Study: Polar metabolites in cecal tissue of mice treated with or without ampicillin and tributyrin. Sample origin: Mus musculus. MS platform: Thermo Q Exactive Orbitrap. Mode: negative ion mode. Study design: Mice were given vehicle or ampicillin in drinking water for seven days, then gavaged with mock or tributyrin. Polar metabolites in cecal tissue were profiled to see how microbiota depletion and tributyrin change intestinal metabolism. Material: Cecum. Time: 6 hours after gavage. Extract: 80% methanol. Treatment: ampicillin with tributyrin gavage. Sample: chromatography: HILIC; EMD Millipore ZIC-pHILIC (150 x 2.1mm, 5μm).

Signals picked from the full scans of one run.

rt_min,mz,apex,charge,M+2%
14.50,224.056,8.4e4,-,-
14.50,260.077,5.2e4,-,-
14.50,218.049,5.2e4,-,-
14.50,161.057,5.2e4,-,-
14.51,503.120,1.3e5,-,-
14.51,473.164,1.1e5,1,-
14.51,541.122,7.4e4,1,-
14.51,454.085,6.1e4,-,-
14.51,533.136,5.2e4,1,-
14.53,245.093,1.6e5,1,-
14.53,298.029,1.4e5,-,-
14.53,377.002,5.1e4,-,-
14.54,443.122,1.4e5,1,-
14.54,468.154,9.6e4,1,-
14.54,509.040,6.6e4,1,-
14.57,159.066,5.3e4,-,-
14.57,462.093,3.8e5,1,-
14.57,544.156,1.6e5,-,-
14.57,465.104,1.5e5,-,-
14.57,537.168,1.1e5,1,-
14.57,509.094,1.0e5,1,-
14.57,511.056,7.5e4,1,-
14.57,723.221,5.5e4,1,-
14.57,510.059,5.2e4,-,-
14.57,677.218,5.1e4,1,-
14.60,395.064,3.4e5,-,-
14.60,129.039,1.2e5,-,-
14.60,502.073,3.6e5,-,-
14.60,787.118,1.6e5,1,13
14.60,547.170,1.6e5,1,-
14.60,458.116,9.9e4,1,-
14.60,473.132,8.5e4,1,-
14.60,749.197,5.5e4,1,15
14.63,103.040,2.3e5,-,-
14.63,413.074,1.6e5,1,-
14.63,425.091,7.5e4,-,-
14.63,387.078,7.2e4,-,-
14.66,221.047,4.2e5,1,-
14.66,391.110,2.9e5,1,-
14.66,240.045,1.3e5,-,-
14.66,220.051,1.2e5,-,-
14.66,158.046,8.3e4,-,-
14.66,396.067,5.2e4,-,-
14.66,858.161,2.0e5,1,8
14.66,603.140,1.3e5,1,-
14.66,602.143,6.6e4,-,-
14.66,690.115,6.4e4,1,-
14.69,394.067,8.2e4,-,-
14.69,235.022,7.6e4,-,-
14.69,96.046,5.1e4,-,-
14.69,556.165,1.9e5,1,-
14.69,508.155,1.8e5,1,-
14.69,563.183,1.3e5,1,9
14.69,566.050,7.0e4,-,-
14.69,688.099,7.0e4,1,-
14.69,489.158,5.2e4,-,-
14.72,75.009,3.3e5,-,-
14.72,108.043,1.8e5,-,-
14.72,542.114,4.0e5,1,4
14.72,497.143,2.5e5,1,-
14.72,519.157,1.5e5,1,-
14.72,471.070,6.2e4,-,-
14.72,611.204,5.3e4,1,-
14.75,59.014,2.9e5,-,-
14.75,72.009,2.7e5,-,-
14.75,78.959,1.1e5,-,-
14.75,258.062,7.1e4,-,-
14.75,266.088,6.6e4,-,-
14.75,561.112,4.7e5,1,3
14.75,619.190,2.4e5,1,7
14.75,550.100,1.6e5,1,-
14.75,630.202,1.5e5,1,-
14.75,699.221,1.4e5,1,-
14.75,473.151,8.2e4,-,-
14.75,495.156,7.3e4,-,-
14.75,618.194,6.1e4,-,-
14.75,496.146,5.8e4,-,-
14.75,686.142,5.5e4,1,-
14.78,71.014,3.6e5,-,-
14.78,111.009,3.3e5,-,-
14.78,72.993,2.3e5,-,-
14.78,203.067,1.2e5,-,-
14.78,303.062,9.3e4,-,-
14.78,343.125,6.3e4,-,-
14.78,202.036,5.2e4,-,-
14.78,693.120,5.0e5,1,6
14.78,718.218,3.1e5,1,9
14.78,640.163,1.6e5,1,-
14.78,762.210,1.2e5,1,10
14.78,688.173,1.2e5,1,16
14.78,583.114,6.0e4,1,-
14.81,173.046,3.5e5,-,-
14.81,382.551,2.2e5,2,-
14.81,387.115,2.1e5,-,-
14.81,106.040,6.6e4,-,-
14.81,390.078,6.1e4,-,-
14.81,415.146,5.9e4,-,-
14.81,154.087,5.1e4,-,-
14.81,850.226,3.9e5,1,10
14.81,838.135,1.2e5,1,-
14.81,441.142,1.0e5,1,11
14.84,367.052,2.5e5,1,-
14.84,249.055,1.9e5,-,-
14.84,189.004,1.4e5,-,-
14.84,385.062,1.2e5,-,-
14.84,129.056,6.7e4,-,-
14.84,174.013,6.3e4,-,-
14.84,175.099,6.0e4,-,-
14.84,352.061,5.1e4,-,-
14.84,593.117,1.9e5,1,5
14.84,632.205,1.1e5,1,-
14.84,591.178,9.3e4,1,-
14.87,142.999,4.2e5,1,-
14.87,111.009,4.0e5,1,-
14.87,102.020,1.5e5,-,-
14.87,372.086,1.0e5,-,-
14.87,365.036,6.3e4,-,-
14.87,521.133,2.0e5,1,-
14.87,679.194,1.6e5,1,7
14.87,563.087,6.5e4,-,-
14.87,687.181,6.3e4,-,-
14.90,219.015,4.5e5,-,-
14.90,351.057,3.5e5,-,-
14.90,112.988,3.2e5,-,-
14.90,375.038,2.7e5,1,-
14.90,190.036,2.6e5,-,-
14.90,113.024,1.6e5,-,-
14.90,393.048,7.7e4,-,-
14.90,164.072,5.9e4,-,-
14.90,573.091,4.0e5,1,6
14.90,675.123,7.1e4,1,-
14.93,389.073,2.4e5,-,-
14.93,103.040,2.3e5,-,-
14.93,200.025,2.3e5,-,-
14.93,278.999,1.6e5,-,-
14.93,377.053,1.0e5,-,-
14.93,342.088,8.8e4,-,-
14.93,374.041,7.4e4,-,-
14.93,278.002,5.6e4,-,-
14.93,229.016,5.4e4,-,-
14.93,572.095,1.0e5,-,-
14.93,565.105,8.1e4,1,-
14.93,463.017,6.2e4,1,7
14.96,72.994,2.5e5,-,-
14.96,145.052,1.5e5,-,-
14.96,92.026,7.2e4,-,-
14.96,369.067,6.8e4,-,-
14.96,100.004,6.6e4,-,-
14.96,56.749,5.7e4,-,-
14.96,217.083,5.1e4,-,-
14.96,91.030,5.1e4,-,-
14.97,635.145,3.1e5,1,-
14.97,490.095,1.3e5,1,-
14.97,483.043,1.0e5,1,-
14.97,481.101,6.6e4,-,-
14.97,482.109,6.0e4,-,-
14.97,482.047,5.7e4,-,-
14.97,835.285,5.5e4,-,-
14.99,128.010,4.1e5,-,-
14.99,272.089,2.8e5,-,-
14.99,288.066,2.1e5,-,-
14.99,103.004,1.7e5,-,-
14.99,78.959,9.9e4,-,-
14.99,421.079,9.7e4,-,-
14.99,328.058,7.8e4,-,-
14.99,143.046,6.5e4,-,-
14.99,254.078,6.2e4,-,-
14.99,105.019,6.0e4,-,-
15.00,651.117,1.3e5,1,-
15.00,457.120,5.0e4,1,-
15.02,239.077,3.6e5,1,10
15.02,307.115,9.0e4,-,-
15.02,262.086,6.6e4,-,-
15.02,274.105,6.0e4,-,-
15.03,510.121,1.1e5,-,-
15.03,451.090,7.7e4,1,-
15.03,855.264,5.1e4,1,12
15.05,324.094,1.1e5,-,-
15.05,68.014,5.3e4,-,-
15.06,810.246,3.8e5,1,12
15.06,443.107,5.7e4,1,-
15.09,443.122,3.6e5,1,-
15.09,796.227,3.0e5,1,15
15.09,442.125,9.7e4,-,-
15.09,625.161,5.1e4,1,-
15.11,398.099,3.7e5,-,-
15.11,391.109,7.0e4,-,-
15.11,397.079,6.0e4,-,-
15.12,489.143,1.3e5,1,-
15.15,413.074,6.2e4,-,-
15.15,122.985,5.3e4,-,-
15.15,440.110,4.6e5,-,-
15.15,699.221,1.1e5,-,-
15.15,575.164,7.3e4,-,-
15.15,732.234,6.3e4,1,-
15.15,480.184,5.0e4,1,-
15.18,107.036,3.6e5,-,-
15.18,132.057,1.2e5,-,-
15.18,110.036,1.1e5,-,-
15.18,92.026,8.0e4,-,-
15.18,136.052,6.9e4,-,-
15.18,68.014,6.5e4,-,-
15.18,159.067,5.2e4,-,-
15.18,470.120,1.6e5,-,-
15.18,593.144,1.1e5,1,-
15.18,472.159,8.0e4,1,-
15.18,439.091,7.0e4,-,-
15.18,501.147,6.9e4,-,-
15.18,498.104,6.3e4,1,-
15.18,648.194,5.3e4,1,-
15.21,259.057,1.1e5,-,-
15.21,337.078,9.3e4,-,-
15.21,537.168,1.1e5,1,5
15.21,530.137,9.5e4,-,-
15.21,444.138,9.1e4,-,-
15.21,609.189,8.8e4,1,9
15.21,569.141,8.1e4,1,-
15.21,531.138,7.4e4,-,-
15.21,458.115,7.2e4,1,-
15.21,543.138,6.8e4,-,-
15.21,446.075,5.1e4,-,-
15.21,617.176,5.0e4,-,-
15.21,467.085,5.0e4,-,-
15.24,286.060,4.5e5,-,-
15.24,59.014,2.1e5,-,-
15.24,73.030,1.3e5,-,-
15.24,465.105,3.2e5,-,-
15.24,513.127,1.1e5,1,-
15.24,577.127,7.3e4,1,-
15.24,683.226,5.8e4,1,-
15.27,106.041,4.6e5,-,-
15.27,275.089,1.6e5,-,-
15.27,145.988,1.3e5,-,-
15.27,247.094,1.2e5,-,-
15.27,139.004,1.1e5,-,-
15.27,221.067,7.6e4,-,-
15.27,166.018,6.9e4,-,-
15.27,182.994,6.3e4,-,-
15.27,102.028,6.1e4,-,-
15.27,374.050,5.7e4,-,-
15.27,392.240,5.6e4,-,-
15.27,525.124,3.0e5,1,5
15.27,541.122,2.6e5,1,-
15.27,453.104,2.3e5,1,-
15.27,473.133,1.8e5,1,-
15.27,586.167,1.5e5,-,-
15.27,559.132,1.3e5,1,-
15.27,533.136,1.0e5,1,-
15.27,671.229,9.7e4,1,-
15.27,533.108,9.4e4,1,-
15.27,569.220,9.0e4,-,-
15.27,476.085,9.0e4,-,-
15.27,540.124,6.2e4,-,-
15.27,611.164,5.8e4,-,-
15.27,480.080,5.4e4,1,-
15.27,557.117,5.3e4,-,-
15.30,231.062,4.5e5,1,-
15.30,147.043,3.6e5,-,-
15.30,225.007,3.5e5,-,-
15.30,72.993,2.5e5,-,-
15.30,142.015,1.6e5,-,-
15.30,243.018,1.0e5,-,-
15.30,236.023,8.6e4,-,-
15.30,334.126,8.2e4,-,-
15.30,276.018,7.2e4,-,-
15.30,172.025,6.0e4,-,-
15.30,100.041,5.9e4,-,-
15.30,329.112,5.7e4,-,-
15.30,168.028,5.3e4,-,-
15.30,67.019,5.2e4,-,-
15.30,604.174,4.8e5,1,-
15.30,508.112,4.1e5,1,-
15.30,612.160,2.2e5,-,-
15.30,462.070,2.1e5,1,-
15.30,496.148,1.2e5,-,-
15.30,507.115,1.0e5,-,-
15.30,619.191,6.5e4,1,-
15.30,461.074,5.7e4,-,-
15.33,85.030,4.9e5,-,-
15.33,202.036,4.1e5,1,-
15.33,152.060,4.1e5,-,-
15.33,304.115,2.5e5,-,-
15.33,59.014,2.3e5,-,-
15.33,131.035,1.8e5,-,-
15.33,119.035,1.8e5,-,-
15.33,219.051,1.3e5,-,-
15.33,194.997,1.2e5,-,-
15.33,145.051,1.2e5,-,-
15.33,152.002,7.7e4,-,-
15.33,170.046,7.0e4,-,-
15.33,232.083,7.0e4,-,-
15.33,509.040,2.7e5,1,4
15.33,469.101,5.1e4,1,-
15.33,510.144,5.1e4,-,-
15.36,83.014,1.7e5,-,-
15.36,146.103,1.4e5,-,-
15.36,315.081,1.3e5,-,-
15.36,185.057,1.2e5,-,-
15.36,105.019,1.2e5,-,-
15.36,88.012,5.8e4,-,-
15.36,515.143,1.8e5,1,-
15.36,450.107,9.0e4,1,-
15.36,466.124,6.3e4,-,-
15.39,383.100,2.4e5,-,-
15.39,246.008,9.3e4,-,-
15.39,260.089,8.9e4,-,-
15.39,203.067,8.3e4,-,-
15.39,213.008,6.0e4,-,-
15.39,145.989,5.9e4,-,-
15.39,214.033,5.9e4,-,-
15.39,213.017,5.2e4,-,-
15.40,624.146,1.6e5,1,-
15.40,833.282,1.1e5,1,-
15.40,557.153,7.6e4,1,-
15.40,555.046,5.1e4,-,-
15.40,774.216,5.1e4,1,-
15.42,57.034,3.9e5,-,-
15.42,303.018,2.9e5,1,-
15.42,241.047,2.0e5,-,-
15.42,245.034,1.8e5,-,-
15.42,355.067,1.2e5,-,-
15.42,397.079,9.8e4,-,-
15.42,395.100,8.7e4,-,-
15.42,205.072,5.9e4,-,-
15.42,272.054,5.7e4,-,-
15.42,144.067,5.6e4,-,-
15.42,241.035,5.6e4,-,-
15.43,547.112,3.9e5,1,-
15.43,615.155,1.6e5,1,-
15.43,463.036,1.1e5,1,-
15.43,546.116,1.1e5,-,-
15.43,688.171,8.7e4,1,-
15.43,790.231,6.9e4,1,-
15.43,719.207,5.7e4,-,-
15.43,543.117,5.5e4,-,-
15.43,455.121,5.3e4,-,-
15.45,128.010,4.2e5,-,-
15.45,204.051,2.8e5,-,-
15.45,367.105,1.3e5,1,-
15.45,425.111,9.8e4,-,-
15.45,321.073,8.7e4,-,-
15.45,283.030,5.5e4,-,-
15.45,185.007,5.4e4,-,-
15.45,127.051,5.4e4,-,-
15.45,691.212,3.4e5,1,11
15.45,810.247,2.5e5,-,-
15.45,707.207,2.4e5,1,-
15.45,672.198,2.1e5,1,9
15.45,703.175,1.3e5,-,-
15.45,468.130,1.2e5,1,-
15.45,832.228,1.1e5,-,-
15.45,690.216,9.6e4,-,-
15.45,845.279,6.8e4,1,-
15.48,148.033,1.3e5,-,-
15.48,205.052,8.0e4,-,-
15.48,280.104,5.1e4,-,-
15.48,628.177,4.4e5,1,8
15.48,664.231,1.2e5,1,-
15.48,747.232,1.1e5,-,-
15.48,721.186,9.0e4,1,-
15.48,554.155,7.0e4,-,-
15.48,706.211,6.7e4,-,-
15.48,732.234,6.1e4,1,-
15.51,160.062,4.6e5,-,-
15.51,308.099,2.2e5,1,-
15.51,145.062,2.0e5,-,-
15.51,215.033,7.2e4,-,-
15.51,699.221,2.8e5,1,9
15.51,771.242,2.2e5,1,-
15.51,530.161,1.6e5,1,-
15.51,506.169,8.6e4,-,-
15.51,474.147,8.0e4,1,-
15.51,446.098,6.9e4,-,-
15.51,748.220,6.9e4,-,-
15.51,784.273,5.7e4,-,-
15.51,601.121,5.2e4,1,-
15.51,717.184,5.2e4,-,-
15.51,604.122,5.0e4,-,-
15.54,200.057,1.1e5,-,-
15.54,749.217,3.1e5,1,9
15.54,539.139,1.8e5,1,29
15.54,617.156,1.2e5,1,-
15.54,633.129,7.3e4,1,-
15.54,812.272,7.0e4,-,-
15.54,459.174,6.3e4,1,-
15.57,95.025,6.2e4,-,-
15.57,713.200,5.0e5,1,11
15.57,528.162,2.2e5,-,-
15.57,605.117,2.0e5,-,-
15.57,768.239,1.6e5,1,-
15.57,641.210,1.5e5,1,-
15.57,658.183,1.5e5,1,-
15.57,601.143,1.0e5,1,-
15.57,445.080,6.6e4,1,-
15.60,137.041,4.3e5,-,-
15.60,107.036,3.5e5,-,-
15.60,109.041,2.8e5,-,-
15.60,317.055,2.8e5,1,-
15.60,83.025,2.6e5,-,-
15.60,327.093,1.9e5,-,-
